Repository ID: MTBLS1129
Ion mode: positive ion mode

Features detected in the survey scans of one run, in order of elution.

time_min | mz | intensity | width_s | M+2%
1.74 | 203.034 | 9.4e3 | 52 | -
1.74 | 220.026 | 7.6e3 | 3 | -
1.74 | 79.019 | 7.4e3 | 53 | -
1.75 | 273.955 | 1.4e4 | 47 | -
1.75 | 375.112 | 4.5e3 | 5 | -
1.75 | 162.007 | 4.6e3 | 11 | -
1.76 | 290.945 | 8.4e3 | 53 | -
1.76 | 275.077 | 4.6e3 | 4 | -
1.77 | 123.053 | 7.4e3 | 2 | -
1.78 | 134.118 | 1.3e4 | 8 | -
1.78 | 236.995 | 4.1e3 | 5 | -
1.79 | 160.986 | 1.4e4 | 194 | -
1.80 | 218.977 | 4.8e3 | 5 | -
1.82 | 453.121 | 5.0e3 | 4 | -
1.83 | 246.206 | 9.6e3 | 3 | -
1.83 | 192.065 | 6.6e3 | 3 | -
1.83 | 209.092 | 4.4e3 | 3 | -
1.84 | 272.936 | 5.0e3 | 13 | -
1.85 | 167.013 | 1.0e4 | 26 | -
1.86 | 280.674 | 6.4e3 | 2 | -
1.87 | 346.036 | 2.5e4 | 2 | -
1.87 | 355.038 | 2.1e4 | 2 | -
1.87 | 542.066 | 2.0e4 | 2 | -
1.87 | 327.060 | 1.7e4 | 2 | -
1.87 | 630.080 | 1.5e4 | 2 | -
1.87 | 653.109 | 1.0e4 | 2 | -
1.87 | 334.521 | 8.0e3 | 2 | -
1.87 | 338.047 | 6.5e3 | 2 | -
1.87 | 388.010 | 6.2e3 | 2 | -
1.87 | 668.029 | 5.8e3 | 2 | -
1.87 | 397.016 | 4.7e3 | 2 | -
1.87 | 112.050 | 1.8e4 | 2 | -
1.87 | 413.201 | 4.6e3 | 3 | -
1.87 | 355.539 | 4.3e3 | 2 | -
1.88 | 152.057 | 3.2e4 | 2 | -
1.88 | 354.030 | 2.1e4 | 2 | -
1.88 | 153.040 | 5.5e3 | 2 | -
1.88 | 669.104 | 1.6e4 | 2 | 5
1.88 | 556.000 | 6.3e3 | 2 | -
1.88 | 335.057 | 6.0e3 | 2 | -
1.89 | 479.581 | 1.2e4 | 2 | -
1.89 | 498.553 | 7.0e3 | 2 | -
1.89 | 518.057 | 5.0e3 | 3 | -
1.89 | 480.076 | 4.9e3 | 3 | -
1.89 | 707.048 | 4.2e3 | 2 | -
1.89 | 263.071 | 1.2e4 | 4 | -
1.89 | 301.998 | 7.1e3 | 3 | -
1.89 | 254.161 | 4.8e3 | 2 | -
1.89 | 310.174 | 4.4e3 | 6 | -
1.90 | 149.060 | 3.1e4 | 3 | -
1.90 | 188.067 | 9.7e3 | 3 | -
1.90 | 234.059 | 6.8e3 | 3 | -
1.90 | 117.057 | 4.9e3 | 2 | -
1.90 | 245.058 | 4.7e3 | 3 | -
1.90 | 391.093 | 4.5e3 | 2 | -
1.90 | 210.052 | 4.4e3 | 2 | -
1.90 | 118.066 | 3.6e4 | 2 | -
1.90 | 120.338 | 3.3e4 | 2 | -
1.90 | 369.111 | 1.9e4 | 2 | -
1.90 | 102.047 | 1.8e4 | 2 | -
1.90 | 654.094 | 1.7e4 | 2 | 8
1.90 | 91.054 | 1.6e4 | 2 | -
1.90 | 267.029 | 1.4e4 | 3 | -
1.90 | 119.073 | 1.2e4 | 2 | -
1.90 | 93.070 | 1.0e4 | 2 | -
1.90 | 333.991 | 9.1e3 | 3 | -
1.90 | 77.039 | 8.8e3 | 2 | -
1.90 | 204.034 | 8.3e3 | 2 | -
1.90 | 246.206 | 7.2e3 | 2 | -
1.90 | 346.525 | 7.2e3 | 2 | -
1.90 | 453.066 | 5.0e3 | 2 | -
1.90 | 272.017 | 4.0e3 | 3 | -
1.91 | 279.096 | 7.4e3 | 2 | -
1.92 | 491.586 | 5.6e3 | 2 | -
1.92 | 550.117 | 5.2e3 | 2 | -
1.92 | 439.597 | 4.9e3 | 2 | -
1.92 | 510.559 | 3.9e3 | 2 | -
1.92 | 589.138 | 1.1e4 | 2 | -
1.92 | 573.143 | 7.3e3 | 2 | -
1.92 | 314.046 | 6.6e3 | 2 | -
1.93 | 367.150 | 2.3e4 | 2 | -
1.93 | 306.052 | 1.2e4 | 2 | -
1.93 | 462.098 | 8.0e3 | 2 | -
1.93 | 315.055 | 3.9e3 | 2 | -
1.93 | 336.069 | 1.4e4 | 2 | -
1.93 | 357.248 | 7.0e3 | 3 | -
1.93 | 440.087 | 5.6e3 | 2 | -
1.93 | 459.064 | 4.1e3 | 3 | -
1.93 | 179.129 | 3.8e3 | 2 | -
1.94 | 385.716 | 3.9e3 | 2 | -
1.94 | 273.955 | 9.1e3 | 4 | -
1.94 | 382.223 | 5.4e3 | 2 | -
1.94 | 605.797 | 4.2e3 | 2 | -
1.95 | 459.598 | 6.9e3 | 1 | -
1.96 | 240.102 | 1.1e4 | 2 | -
1.96 | 364.705 | 6.5e3 | 2 | -
1.96 | 342.167 | 6.1e3 | 3 | -
1.96 | 386.686 | 4.1e3 | 2 | -
1.96 | 262.083 | 4.0e3 | 1 | -
1.96 | 199.188 | 4.0e3 | 81 | -
1.96 | 273.951 | 8.8e3 | 4 | -
1.97 | 488.235 | 3.6e4 | 2 | 4
1.97 | 136.062 | 1.4e4 | 2 | -
1.97 | 263.596 | 1.1e4 | 2 | -
1.97 | 346.965 | 5.5e3 | 3 | -
1.97 | 574.127 | 2.7e4 | 2 | -
1.97 | 306.540 | 1.5e4 | 1 | -
1.97 | 305.085 | 8.1e3 | 2 | -
1.97 | 552.734 | 7.8e3 | 2 | -
1.97 | 279.092 | 7.5e3 | 2 | -
1.97 | 315.547 | 6.2e3 | 2 | -
1.97 | 310.129 | 6.0e3 | 3 | -
1.97 | 530.754 | 4.4e3 | 2 | -
1.97 | 459.556 | 4.4e3 | 1 | -
1.97 | 236.999 | 4.1e3 | 8 | -
1.98 | 590.122 | 1.0e4 | 2 | -
1.98 | 452.097 | 5.4e3 | 2 | -
1.98 | 465.703 | 4.4e3 | 2 | -
1.98 | 314.536 | 4.3e3 | 3 | -
1.98 | 408.222 | 1.2e4 | 2 | -
1.98 | 460.093 | 6.4e3 | 3 | -
1.98 | 509.221 | 5.1e3 | 2 | -
1.98 | 479.065 | 4.6e3 | 1 | -
1.98 | 430.199 | 4.3e3 | 2 | -
1.98 | 471.068 | 4.3e3 | 2 | -
1.99 | 370.206 | 6.2e3 | 2 | -
2.00 | 220.023 | 4.3e3 | 4 | -
2.00 | 622.323 | 3.8e3 | 2 | -
2.01 | 255.942 | 1.1e4 | 2 | -
2.01 | 377.519 | 9.9e3 | 2 | -
2.01 | 151.036 | 5.2e3 | 7 | -
2.01 | 565.777 | 4.8e3 | 2 | -
2.01 | 546.803 | 1.7e4 | 3 | -
2.01 | 218.151 | 7.7e3 | 9 | -
2.01 | 377.859 | 5.8e3 | 3 | -
2.02 | 241.980 | 3.9e4 | 2 | -
2.02 | 316.053 | 3.2e4 | 1 | -
2.02 | 88.951 | 2.3e4 | 1 | -
2.02 | 198.940 | 1.7e4 | 1 | -
2.02 | 188.918 | 1.3e4 | 1 | -
2.02 | 273.955 | 1.3e4 | 16 | -
2.02 | 318.876 | 1.2e4 | 2 | -
2.02 | 259.990 | 9.4e3 | 2 | -
2.02 | 280.094 | 6.1e3 | 3 | -
2.02 | 120.080 | 1.0e4 | 4 | -
2.02 | 374.877 | 9.7e3 | 2 | -
2.04 | 348.104 | 7.3e3 | 2 | -
2.04 | 185.023 | 8.0e3 | 56 | -
2.04 | 169.045 | 4.4e3 | 127 | -
2.05 | 272.936 | 6.7e3 | 2 | -
2.05 | 151.034 | 6.6e3 | 123 | -
2.05 | 472.240 | 1.8e4 | 2 | -
2.06 | 255.598 | 4.0e3 | 2 | -
2.06 | 218.977 | 5.3e3 | 10 | -
2.07 | 368.876 | 7.2e3 | 3 | -
2.07 | 295.127 | 7.1e3 | 2 | -
2.08 | 360.201 | 2.3e4 | 2 | -
2.08 | 539.797 | 5.1e3 | 2 | -
2.09 | 257.975 | 6.5e3 | 21 | -
2.10 | 181.071 | 6.1e3 | 1 | -
2.10 | 218.974 | 5.1e3 | 3 | -
2.11 | 220.117 | 9.3e3 | 2 | -
2.13 | 231.141 | 1.3e4 | 3 | -
2.14 | 252.071 | 9.2e3 | 2 | -
2.14 | 234.078 | 6.1e3 | 2 | -
2.15 | 218.151 | 8.6e3 | 2 | -
2.15 | 218.977 | 4.6e3 | 6 | -
2.15 | 450.264 | 9.5e3 | 2 | -
2.15 | 247.128 | 8.7e3 | 2 | -
2.17 | 272.936 | 6.8e3 | 4 | -
2.17 | 267.169 | 5.4e3 | 2 | -
2.17 | 431.530 | 4.2e3 | 2 | -
2.18 | 118.122 | 6.7e3 | 22 | -
2.19 | 128.019 | 1.4e4 | 54 | -
2.19 | 236.070 | 7.4e3 | 19 | -
2.19 | 126.991 | 4.9e3 | 65 | -
2.19 | 207.110 | 1.5e4 | 2 | -
2.20 | 354.217 | 6.4e3 | 2 | -
2.20 | 218.974 | 4.4e3 | 3 | -
2.22 | 334.160 | 7.7e3 | 2 | -
2.22 | 297.169 | 3.9e4 | 2 | -
2.22 | 417.245 | 2.2e4 | 2 | -
2.22 | 446.261 | 5.7e3 | 2 | -
2.22 | 593.326 | 4.9e3 | 2 | -
2.22 | 345.214 | 4.8e3 | 2 | -
2.23 | 517.260 | 8.2e3 | 2 | -
2.23 | 472.759 | 5.3e3 | 2 | -
2.23 | 384.182 | 6.1e3 | 3 | -
2.23 | 302.687 | 4.8e3 | 2 | -
2.25 | 112.977 | 1.3e4 | 131 | -
2.26 | 218.148 | 8.7e3 | 5 | -
2.26 | 415.257 | 4.2e3 | 2 | -
2.26 | 586.336 | 6.7e3 | 2 | -
2.27 | 229.152 | 1.2e4 | 2 | -
2.27 | 270.191 | 7.4e3 | 2 | -
2.27 | 236.999 | 4.8e3 | 12 | -
2.27 | 373.722 | 4.5e3 | 2 | -
2.28 | 273.951 | 8.3e3 | 4 | -
2.28 | 604.286 | 4.8e3 | 2 | -
2.28 | 70.012 | 5.7e3 | 138 | -
